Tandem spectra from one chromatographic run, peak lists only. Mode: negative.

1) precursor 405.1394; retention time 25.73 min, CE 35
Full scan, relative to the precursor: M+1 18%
strong (>30%): 197.1091 358.9557
medium (5-30%): 289.3583
weak (<5%): 191.1647 195.0757 207.0435 361.2426 369.3995 381.7353 387.1510

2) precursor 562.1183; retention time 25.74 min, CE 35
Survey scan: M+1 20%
strong (>30%): 336.1061 378.2043
medium (5-30%): 207.0963 305.0550 408.1479
weak (<5%): 164.0127 225.0277 451.2153 516.5285 544.3874

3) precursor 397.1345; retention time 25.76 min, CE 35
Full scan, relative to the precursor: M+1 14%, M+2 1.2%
strong (>30%): 156.9618 174.9944 221.0872 222.1213 335.3824 337.3476 338.2175 379.1938 380.2464
medium (5-30%): 160.9275

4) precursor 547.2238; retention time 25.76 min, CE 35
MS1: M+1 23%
strong (>30%): 501.2550
medium (5-30%): 294.8623 339.3531 381.8698 443.1533 449.1393 459.1177 513.0954 519.4207 529.2538

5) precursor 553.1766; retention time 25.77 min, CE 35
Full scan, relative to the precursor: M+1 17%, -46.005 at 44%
strong (>30%): 295.3516 339.1247 397.2172 439.2799 535.2119
medium (5-30%): 409.2830 490.2579 491.2756 493.2222 536.4717

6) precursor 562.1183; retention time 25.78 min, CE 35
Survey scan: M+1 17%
strong (>30%): 336.1026
medium (5-30%): 207.0440 305.1048 378.2336 408.1155
weak (<5%): 164.0089 224.9590 393.9681 451.1854 544.3505

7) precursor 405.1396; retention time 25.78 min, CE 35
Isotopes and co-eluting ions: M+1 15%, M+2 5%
strong (>30%): 197.0260 358.8259
medium (5-30%): 345.1360 369.3021 387.0631
weak (<5%): 207.0361 318.8637 320.9887 357.3170 371.1068

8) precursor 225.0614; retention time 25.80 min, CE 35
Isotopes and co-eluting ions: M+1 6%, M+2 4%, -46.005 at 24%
strong (>30%): 179.0409
medium (5-30%): 207.1231
weak (<5%): 108.0254 123.0013 136.9022 160.9134 181.1138 189.1692

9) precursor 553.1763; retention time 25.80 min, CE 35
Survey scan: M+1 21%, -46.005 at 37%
strong (>30%): 295.0734 425.2484 465.1219 471.3133 481.3081 491.2700 493.5446 507.1478 509.1898 535.0124

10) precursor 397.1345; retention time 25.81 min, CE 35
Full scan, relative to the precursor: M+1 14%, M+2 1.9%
strong (>30%): 175.0104 221.1698 222.1706 338.2716 379.2869 380.2936
medium (5-30%): 156.9224 160.9742 336.2776 352.0438

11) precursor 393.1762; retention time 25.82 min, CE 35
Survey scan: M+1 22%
strong (>30%): 347.1506
medium (5-30%): 178.9258 295.0862 375.1139
weak (<5%): 142.9714 160.9389 213.1335 309.2889 325.3140 345.2175

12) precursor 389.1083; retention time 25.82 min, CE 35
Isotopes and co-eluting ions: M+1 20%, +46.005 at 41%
strong (>30%): 113.0108 118.8845 208.9746 227.0475 260.1740 343.3072 345.1665 371.2932
medium (5-30%): 143.0905 303.1944

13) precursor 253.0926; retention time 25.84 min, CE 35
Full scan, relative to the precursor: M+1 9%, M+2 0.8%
strong (>30%): 206.9675
weak (<5%): 102.9615 179.1659 209.1441

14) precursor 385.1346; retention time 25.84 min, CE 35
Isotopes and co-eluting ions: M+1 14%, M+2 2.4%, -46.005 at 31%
strong (>30%): 339.1482
weak (<5%): 295.0094 367.3067

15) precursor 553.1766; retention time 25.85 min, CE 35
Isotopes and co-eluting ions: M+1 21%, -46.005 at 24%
strong (>30%): 485.0734 493.3458 535.5093
medium (5-30%): 295.0403 331.1956 354.9820 397.2528 447.1000 507.1042 536.3196

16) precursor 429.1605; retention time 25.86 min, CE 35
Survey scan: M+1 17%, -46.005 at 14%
strong (>30%): 383.1956
weak (<5%): 339.1807 341.2767

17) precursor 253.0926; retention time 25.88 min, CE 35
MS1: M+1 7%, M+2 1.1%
strong (>30%): 207.0765
weak (<5%): 151.0613 161.0080 192.1574 236.1198

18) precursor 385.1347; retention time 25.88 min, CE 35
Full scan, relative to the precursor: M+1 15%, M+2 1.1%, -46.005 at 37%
strong (>30%): 339.1469

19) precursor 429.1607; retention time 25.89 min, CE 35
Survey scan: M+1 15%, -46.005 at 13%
strong (>30%): 383.2629
weak (<5%): 339.2421

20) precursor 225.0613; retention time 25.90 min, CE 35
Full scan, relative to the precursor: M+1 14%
strong (>30%): 179.0719
weak (<5%): 122.9196 135.0273 136.8800 142.9412 153.0995 164.9424 181.0512 182.1669 207.0252

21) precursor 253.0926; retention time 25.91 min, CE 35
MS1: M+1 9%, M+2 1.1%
strong (>30%): 207.0942
weak (<5%): 165.1059 225.1591 235.1111 236.0984

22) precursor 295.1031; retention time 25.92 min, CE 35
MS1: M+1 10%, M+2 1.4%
strong (>30%): 88.8818 101.0282 112.9641 118.9633 143.0510 249.1626
medium (5-30%): 130.9314 132.9508 160.8001 179.0998

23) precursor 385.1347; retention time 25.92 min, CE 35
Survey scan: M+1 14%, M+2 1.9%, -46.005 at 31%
strong (>30%): 339.2474

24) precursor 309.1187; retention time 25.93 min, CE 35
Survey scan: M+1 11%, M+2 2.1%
strong (>30%): 263.1780
medium (5-30%): 113.0365 128.9775 146.1236 147.0934 178.9613 245.1238 265.1799 291.1382
weak (<5%): 161.0578

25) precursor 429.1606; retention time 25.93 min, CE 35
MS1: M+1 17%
strong (>30%): 383.1820
weak (<5%): 339.2654

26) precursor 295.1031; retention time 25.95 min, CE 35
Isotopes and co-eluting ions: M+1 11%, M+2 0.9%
strong (>30%): 88.9087 100.9749 112.9578 118.9458 142.9331 249.0872
medium (5-30%): 130.9494 132.9826 160.8603 178.9636

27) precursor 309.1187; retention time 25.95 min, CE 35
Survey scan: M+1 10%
strong (>30%): 147.0282 263.0548
medium (5-30%): 100.9871 118.8549 146.0249 161.0465 179.0302 217.2158 245.1650 265.1636

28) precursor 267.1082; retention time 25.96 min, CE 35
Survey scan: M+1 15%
strong (>30%): 221.0269
medium (5-30%): 121.0172 160.9241 174.9309 179.1139 182.8663 206.9517 237.2164 249.1534
weak (<5%): 100.9103

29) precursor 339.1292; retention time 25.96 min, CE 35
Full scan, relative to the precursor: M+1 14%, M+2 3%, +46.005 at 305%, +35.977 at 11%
strong (>30%): 207.1392
medium (5-30%): 160.9778
weak (<5%): 100.9864 113.0265 235.2752 293.0095

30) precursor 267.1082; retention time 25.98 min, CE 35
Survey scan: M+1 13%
strong (>30%): 221.0044
medium (5-30%): 179.0968 249.0515
weak (<5%): 100.8536 113.0582 136.9191 160.8624 169.1474 223.0300 248.2973

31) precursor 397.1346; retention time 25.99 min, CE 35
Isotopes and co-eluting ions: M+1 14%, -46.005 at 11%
strong (>30%): 174.9669 221.1843 337.1422 351.3471 379.2741
medium (5-30%): 113.0430 157.0096 161.0306 297.0883 335.1953

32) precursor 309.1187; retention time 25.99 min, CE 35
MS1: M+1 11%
strong (>30%): 146.0712 146.9971 217.1435 263.0865 265.1777
medium (5-30%): 100.9670 129.0218 179.0867 243.1707 245.2174

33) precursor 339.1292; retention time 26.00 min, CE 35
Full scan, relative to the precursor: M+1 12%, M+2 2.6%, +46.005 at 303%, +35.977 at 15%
strong (>30%): 207.0837
medium (5-30%): 160.9717 293.1406
weak (<5%): 100.9554 112.9668 235.1148 321.0229

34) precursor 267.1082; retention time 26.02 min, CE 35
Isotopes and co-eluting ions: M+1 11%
strong (>30%): 221.0891
medium (5-30%): 134.9945 174.8911 178.9849 249.2200
weak (<5%): 113.1252 121.0607 131.1123 205.2371 222.2335

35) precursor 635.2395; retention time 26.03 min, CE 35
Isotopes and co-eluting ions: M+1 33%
strong (>30%): 295.1610
medium (5-30%): 589.1568
weak (<5%): 283.2520 399.0995 487.3585 537.3212 555.2521 614.8968 617.5623

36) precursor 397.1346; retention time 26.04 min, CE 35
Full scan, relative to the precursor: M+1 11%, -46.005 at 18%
strong (>30%): 174.9664 221.1214 337.2140 351.2398 379.1870
medium (5-30%): 112.9546 156.9500 161.0191 335.2790 361.1730

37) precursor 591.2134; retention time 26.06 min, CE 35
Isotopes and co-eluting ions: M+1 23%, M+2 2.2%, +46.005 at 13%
strong (>30%): 295.1593
medium (5-30%): 379.4537 418.9942 425.7689 455.1881 462.0724 526.5395 544.7573 547.0748 573.0813

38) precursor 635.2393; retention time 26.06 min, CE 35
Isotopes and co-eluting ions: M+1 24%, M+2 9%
strong (>30%): 295.2131
medium (5-30%): 537.2567 589.2480
weak (<5%): 326.9219 339.0014 375.2552 459.1479 519.0789 568.6314 591.0408

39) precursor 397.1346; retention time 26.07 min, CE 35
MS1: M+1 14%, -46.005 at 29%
strong (>30%): 175.0290 221.0696 337.2642 379.2650
medium (5-30%): 113.0184 156.8704 160.9373 283.0772 335.2036 351.1551

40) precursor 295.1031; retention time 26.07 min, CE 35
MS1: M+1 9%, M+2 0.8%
strong (>30%): 88.9187 89.9120 100.9149 101.9345 112.9580 114.0269 118.9515 119.9001 142.9553 179.0112

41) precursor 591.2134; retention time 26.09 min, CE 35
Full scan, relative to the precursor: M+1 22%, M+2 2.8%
strong (>30%): 295.1058 573.2374
medium (5-30%): 349.0793 375.2251 426.4561 524.1559 560.4509 572.1025 574.0816 582.4327

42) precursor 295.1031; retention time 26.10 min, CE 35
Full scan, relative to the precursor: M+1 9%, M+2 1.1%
strong (>30%): 88.9497 100.9361 101.8757 112.9210 114.0058 118.9216 120.0183 143.0268 143.9141
medium (5-30%): 130.9078

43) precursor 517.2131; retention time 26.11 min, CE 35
strong (>30%): 424.9691 439.1851 449.1924 471.1808 473.0255 483.0279 499.3088
medium (5-30%): 335.4067 457.3232 487.6607

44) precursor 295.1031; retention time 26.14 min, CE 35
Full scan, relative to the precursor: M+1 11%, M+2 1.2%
strong (>30%): 89.0094 101.0213 101.9442 112.9404 113.9944 118.9505 119.9635 142.9652 144.0029 180.0365

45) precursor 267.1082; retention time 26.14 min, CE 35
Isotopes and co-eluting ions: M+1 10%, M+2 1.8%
strong (>30%): 154.0911 192.1653 201.1880 225.1123
medium (5-30%): 102.1257 149.1261 182.7793 224.1695 227.1634 258.7610

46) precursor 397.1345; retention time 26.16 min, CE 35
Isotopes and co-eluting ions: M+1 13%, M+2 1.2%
strong (>30%): 112.8792 174.9805 221.0899 222.1699 236.1164 336.2028 337.1523 338.2123 379.1624 380.2315

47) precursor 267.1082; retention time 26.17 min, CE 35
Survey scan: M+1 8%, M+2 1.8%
strong (>30%): 149.0764 191.8170 224.9311 241.0506
medium (5-30%): 150.9279 190.1243 223.1596 226.2808 234.8957 238.2223

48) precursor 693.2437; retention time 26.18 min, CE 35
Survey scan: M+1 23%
strong (>30%): 397.2646
medium (5-30%): 295.1606 329.1650
weak (<5%): 365.2448 369.1210 436.0662 557.0524 602.2164 647.1880 671.5100

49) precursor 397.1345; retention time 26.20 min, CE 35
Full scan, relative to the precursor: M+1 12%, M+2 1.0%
strong (>30%): 174.9324 221.1318 337.2316 379.1469
medium (5-30%): 112.9576 156.9740 161.0221 222.1947 335.2224 380.2121

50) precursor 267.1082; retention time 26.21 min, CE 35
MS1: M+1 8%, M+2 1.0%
strong (>30%): 105.1014 151.0110 225.1640
medium (5-30%): 153.8664 185.0358 200.9874 223.8530 226.9939 240.9769 249.8533

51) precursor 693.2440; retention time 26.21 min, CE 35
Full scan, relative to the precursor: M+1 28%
strong (>30%): 397.2518
medium (5-30%): 295.2350 329.2645 649.2986 675.0111
weak (<5%): 297.2981 441.1077 632.1979 635.2579 674.1510

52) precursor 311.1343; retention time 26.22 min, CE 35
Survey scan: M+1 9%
strong (>30%): 265.1418
medium (5-30%): 146.0695 217.1102 267.0488 269.1283
weak (<5%): 147.0039 218.1603 245.1209 246.1360 293.2054

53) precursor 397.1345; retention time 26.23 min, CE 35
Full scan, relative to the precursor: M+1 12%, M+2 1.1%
strong (>30%): 175.0160 221.1410 335.2247 337.1905 379.2007
medium (5-30%): 112.9150 157.0621 161.0573 338.2734 380.2589

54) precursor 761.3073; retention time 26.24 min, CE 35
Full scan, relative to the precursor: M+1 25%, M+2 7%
strong (>30%): 397.2504
medium (5-30%): 359.7083 607.3574 660.4188 682.2786 699.3897 700.4378 715.3364 726.4783 727.3917

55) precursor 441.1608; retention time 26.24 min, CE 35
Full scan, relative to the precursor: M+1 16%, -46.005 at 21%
strong (>30%): 395.2191
weak (<5%): 423.3516

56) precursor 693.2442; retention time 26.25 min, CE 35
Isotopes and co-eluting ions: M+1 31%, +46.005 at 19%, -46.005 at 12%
strong (>30%): 397.1892
medium (5-30%): 295.1753
weak (<5%): 279.1731 306.3261 397.8929 627.4128 639.0081 646.8069 649.0395 675.3051

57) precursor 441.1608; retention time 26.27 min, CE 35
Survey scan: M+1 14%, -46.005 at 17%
strong (>30%): 395.2855

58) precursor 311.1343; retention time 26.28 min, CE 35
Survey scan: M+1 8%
strong (>30%): 265.1545 267.1173
weak (<5%): 146.0150 147.0514 191.0582 218.2230 245.0729 251.0234 268.1800 292.7953

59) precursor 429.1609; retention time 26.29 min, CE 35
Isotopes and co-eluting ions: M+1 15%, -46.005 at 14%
strong (>30%): 383.1719
weak (<5%): 337.2900 339.0494 341.0516 369.1617 411.1338

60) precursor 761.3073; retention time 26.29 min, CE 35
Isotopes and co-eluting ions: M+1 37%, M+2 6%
strong (>30%): 397.1594 717.1616
medium (5-30%): 430.3171 529.0875 585.5189 698.5156 726.2609 727.3080 742.1173 743.3636

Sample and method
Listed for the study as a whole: Petroselinum crispum, blank sample
Mass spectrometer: LTQ-FT (Thermo Fisher Scientific)
Run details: treatment: cultivation shelf grown; cultivar: Paramount; organism: Petroselinum crispum
Dataset: LC-MS analysis of parsley
